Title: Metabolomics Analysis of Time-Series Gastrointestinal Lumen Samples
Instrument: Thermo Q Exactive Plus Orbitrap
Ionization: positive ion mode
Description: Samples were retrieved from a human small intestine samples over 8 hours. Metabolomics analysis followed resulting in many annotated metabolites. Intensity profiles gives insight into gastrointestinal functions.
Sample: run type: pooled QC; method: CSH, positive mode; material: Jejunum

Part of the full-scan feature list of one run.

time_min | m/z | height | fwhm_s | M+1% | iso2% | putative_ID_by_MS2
11.02 | 141.001 | 6.2e6 | 158 | - | - |
11.02 | 673.592 | 1.3e6 | 6 | 41 | 17 |
11.13 | 214.101 | 1.1e6 | 17 | - | - |
11.13 | 158.028 | 1.8e7 | 99 | - | - |
11.14 | 149.024 | 3.1e6 | 6 | - | - | C8H5O3+
11.15 | 869.837 | 1.2e7 | 5 | 60 | 17 |
11.15 | 874.792 | 8.5e6 | 6 | 62 | 18 |
11.15 | 939.915 | 3.3e6 | 5 | 67 | 22 |
11.15 | 897.868 | 3.2e6 | 5 | 66 | 20 |
11.15 | 953.931 | 2.6e6 | 5 | 66 | 21 |
11.15 | 890.766 | 1.2e6 | 6 | 68 | 25 |
11.22 | 214.103 | 1.2e6 | 16 | - | - |
11.25 | 857.761 | 2.2e6 | 3 | 47 | 16 |
11.26 | 852.806 | 1.6e6 | 4 | 59 | 18 |
11.34 | 149.024 | 2.9e6 | 10 | - | - | C8H5O3+
11.35 | 141.001 | 5.5e6 | 2 | - | - |
11.35 | 909.793 | 2.1e6 | 5 | - | - |
11.35 | 904.837 | 2.0e6 | 5 | 67 | 27 | TG 54:2, C57H106O6 [M+NH4]+
11.38 | 910.796 | 1.5e6 | 5 | 26 | - |
11.45 | 149.024 | 2.9e6 | 3 | - | - | C8H5O3+
11.48 | 367.337 | 2.5e6 | 4 | 33 | - |
11.48 | 722.684 | 1.4e6 | 5 | 65 | 17 |
11.48 | 728.643 | 1.3e6 | 5 | - | - |
11.49 | 141.001 | 6.1e6 | 26 | - | - |
11.50 | 131.163 | 1.2e6 | 2 | 5 | - |
11.51 | 727.639 | 2.5e6 | 6 | - | - |
11.55 | 362.928 | 1.2e6 | 253 | - | - |
11.63 | 214.102 | 1.2e6 | 39 | - | - |
11.68 | 226.952 | 3.0e6 | 280 | - | - |
11.69 | 214.081 | 1.7e6 | 119 | - | - |
11.69 | 430.915 | 1.3e6 | 246 | - | - |
11.69 | 413.268 | 1.0e7 | 45 | 26 | 4 |
11.74 | 130.160 | 1.3e7 | 345 | - | - | C8H20N+
11.77 | 149.024 | 3.8e6 | 19 | - | - | C8H5O3+
11.83 | 149.024 | 6.5e6 | 6 | 10 | - | C8H5O3+
11.83 | 752.731 | 6.2e6 | 5 | 56 | 18 |
11.83 | 794.778 | 2.2e6 | 5 | 62 | 18 |
11.83 | 1414.338 | 1.7e6 | 4 | 98 | 77 |
11.83 | 808.794 | 1.3e6 | 5 | - | - |
11.84 | 369.353 | 4.2e8 | 4 | 30 | 4 | C27H45+
11.84 | 724.700 | 1.7e8 | 4 | 55 | 15 | CE 22:1, C49H86O2 [M+NH4]+
11.84 | 1431.365 | 3.6e7 | 4 | 112 | 61 |
11.84 | 729.655 | 1.2e7 | 5 | 63 | 18 |
11.84 | 1076.020 | 5.4e6 | 4 | 90 | 35 |
11.84 | 243.212 | 2.9e6 | 4 | 15 | - | C18H27+
11.84 | 161.133 | 2.7e6 | 4 | 17 | - | C12H17+
11.84 | 175.149 | 2.3e6 | 4 | 8 | - |
11.84 | 181.171 | 1.8e6 | 4 | 11 | - |
11.84 | 135.117 | 1.6e6 | 4 | - | - |
11.84 | 257.227 | 1.6e6 | 4 | 19 | - |
11.84 | 159.149 | 1.5e6 | 4 | - | - |
11.84 | 159.037 | 1.4e6 | 4 | 20 | - |
11.84 | 203.180 | 1.2e6 | 4 | - | - |
11.84 | 149.133 | 1.2e6 | 4 | - | - |
11.84 | 707.673 | 1.1e6 | 4 | 50 | - |
11.84 | 229.196 | 1.1e6 | 4 | - | - |
11.84 | 1436.318 | 4.5e6 | 6 | 105 | 63 |
11.84 | 147.117 | 2.1e6 | 4 | - | - |
11.85 | 391.286 | 3.1e7 | 55 | 27 | 4 |
11.85 | 141.001 | 6.0e6 | 4 | - | - |
11.87 | 214.102 | 1.3e6 | 20 | - | - |
11.92 | 158.028 | 2.0e7 | 18 | - | - |
12.01 | 413.268 | 7.6e6 | 26 | 26 | - |
12.01 | 436.344 | 6.3e6 | 46 | 28 | 6 |
12.01 | 435.323 | 1.1e6 | 49 | - | - |
12.02 | 149.024 | 4.7e6 | 3 | - | - | C8H5O3+
12.04 | 369.353 | 1.2e6 | 4 | 24 | - |
12.05 | 149.024 | 4.6e6 | 2 | - | - | C8H5O3+
12.09 | 149.024 | 5.0e6 | 4 | - | - | C8H5O3+
12.11 | 214.102 | 1.4e6 | 15 | - | - |
12.15 | 131.163 | 1.3e6 | 3 | - | - |
12.18 | 149.024 | 5.3e6 | 3 | - | - | C8H5O3+
12.20 | 296.260 | 1.4e6 | 91 | - | - | C18H34NO2+
12.24 | 158.028 | 2.0e7 | 29 | - | - |
12.24 | 141.001 | 6.3e6 | 6 | - | - |
12.28 | 282.280 | 1.9e6 | 40 | - | - | FA 18:1 amide, C18H35NO [M+H]+
12.32 | 280.265 | 1.4e6 | 56 | - | - |
12.36 | 478.391 | 2.3e7 | 50 | - | - | C29H52NO4+
12.36 | 492.407 | 1.6e7 | 49 | - | - |
12.36 | 149.024 | 6.1e6 | 7 | - | - | C8H5O3+
12.36 | 131.163 | 1.8e6 | 7 | - | - |
12.36 | 494.413 | 1.1e6 | 49 | 16 | - |
12.38 | 479.394 | 7.4e6 | 50 | - | - |
12.38 | 464.375 | 2.5e6 | 50 | - | - |
12.38 | 159.012 | 2.4e6 | 40 | - | - |
12.39 | 369.353 | 2.9e7 | 2 | 28 | 4 | C27H45+
12.39 | 1045.010 | 1.2e7 | 2 | 80 | 32 |
12.39 | 1049.965 | 4.0e6 | 2 | 76 | 32 |
12.39 | 1115.088 | 4.0e6 | 2 | 89 | 34 |
12.39 | 1129.104 | 2.8e6 | 2 | 87 | 36 |
12.39 | 1027.983 | 2.4e6 | 2 | 67 | 28 |
12.39 | 659.636 | 1.8e6 | 2 | 43 | - |
12.39 | 1073.040 | 1.4e6 | 2 | 79 | 33 |
12.42 | 149.024 | 5.3e6 | 3 | - | - | C8H5O3+
12.42 | 480.397 | 1.5e6 | 50 | - | - |
12.42 | 139.124 | 1.3e6 | 20 | 11 | - | C8H15N2+
12.44 | 158.028 | 1.9e7 | 5 | - | - |
12.48 | 214.102 | 1.2e6 | 21 | - | - |
12.53 | 158.028 | 1.9e7 | 4 | - | - |
12.56 | 493.410 | 5.3e6 | 49 | - | - |
